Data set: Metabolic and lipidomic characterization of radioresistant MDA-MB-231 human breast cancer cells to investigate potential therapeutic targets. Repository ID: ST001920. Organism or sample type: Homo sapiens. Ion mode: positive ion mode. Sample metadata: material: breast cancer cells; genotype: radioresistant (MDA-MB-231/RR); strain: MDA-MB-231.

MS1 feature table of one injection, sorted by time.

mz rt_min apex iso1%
1168.1 0.52 2.1e4 -
1033.4 0.52 2.0e4 -
824.3 0.52 1.8e4 -
578.7 0.52 3.3e4 -
824.9 0.52 2.3e4 -
1042.8 0.52 1.8e4 -
562.8 0.52 1.8e4 -
594.9 0.52 3.4e4 -
508.6 0.52 2.9e4 -
808.2 0.52 2.2e4 -
897.5 0.52 2.0e4 -
614.0 0.52 1.8e4 -
1033.1 0.52 1.7e4 -
1057.0 0.52 1.6e4 -
895.9 0.52 3.6e4 -
592.8 0.52 3.3e4 -
985.2 0.52 2.7e4 -
816.1 0.52 2.4e4 -
768.4 0.52 2.3e4 -
583.1 0.52 1.8e4 -
688.3 0.52 1.7e4 -
641.3 0.53 2.5e4 -
806.4 0.53 2.3e4 66
1169.0 0.53 1.8e4 -
1040.1 0.53 1.7e4 97
773.6 0.53 2.2e4 -
1015.6 0.53 2.2e4 -
629.0 0.53 2.1e4 -
809.6 0.53 2.0e4 -
565.2 0.53 2.0e4 -
1035.3 0.53 2.0e4 -
827.5 0.53 2.0e4 -
827.8 0.53 1.9e4 -
575.8 0.53 1.7e4 -
690.5 0.53 1.7e4 -
720.0 0.53 2.7e4 -
564.3 0.53 2.3e4 -
775.7 0.53 2.2e4 -
754.6 0.53 2.0e4 -
719.6 0.53 1.7e4 -
1038.7 0.53 1.6e4 -
613.1 0.53 2.5e4 -
794.1 0.53 2.3e4 -
612.3 0.53 2.3e4 -
586.2 0.53 2.0e4 -
825.3 0.53 1.9e4 -
812.9 0.53 1.8e4 -
522.6 0.53 1.7e4 -
1054.8 0.53 1.7e4 -
790.2 0.53 3.0e4 -
577.6 0.53 2.7e4 -
797.3 0.53 2.4e4 -
747.5 0.53 2.4e4 -
580.1 0.53 1.7e4 -
630.4 0.53 1.6e4 -
702.8 0.54 2.3e4 -
1034.3 0.54 1.9e4 -
826.6 0.54 1.6e4 -
1072.3 0.54 1.6e4 -
626.8 0.54 2.3e4 -
584.7 0.54 2.2e4 -
756.5 0.54 2.2e4 -
834.3 0.54 2.1e4 -
795.7 0.54 2.0e4 -
638.9 0.54 1.9e4 -
609.5 0.54 1.9e4 -
828.4 0.54 1.8e4 -
826.0 0.54 1.8e4 -
1044.4 0.54 1.7e4 -
817.0 0.54 3.4e4 -
1040.6 0.54 2.0e4 -
773.0 0.54 1.9e4 -
1060.5 0.54 1.9e4 -
577.0 0.54 1.8e4 -
1014.4 0.54 3.1e4 -
748.4 0.54 2.6e4 -
821.5 0.54 1.9e4 -
533.4 0.54 1.7e4 -
816.6 0.54 3.4e4 -
508.7 0.54 2.9e4 -
685.2 0.54 2.7e4 -
808.7 0.54 2.5e4 -
768.3 0.54 2.4e4 -
810.7 0.54 2.3e4 -
835.3 0.54 2.2e4 -
721.3 0.54 2.2e4 -
894.7 0.54 2.2e4 -
776.9 0.54 2.1e4 -
537.2 0.54 2.0e4 -
706.4 0.54 1.9e4 -
630.9 0.54 1.8e4 -
752.4 0.54 1.6e4 -
816.2 0.55 2.4e4 -
718.4 0.55 2.4e4 -
1008.4 0.55 2.1e4 -
564.1 0.55 2.0e4 -
627.6 0.55 1.8e4 -
829.6 0.55 1.7e4 -
1043.4 0.55 1.6e4 -
814.6 0.55 2.7e4 -
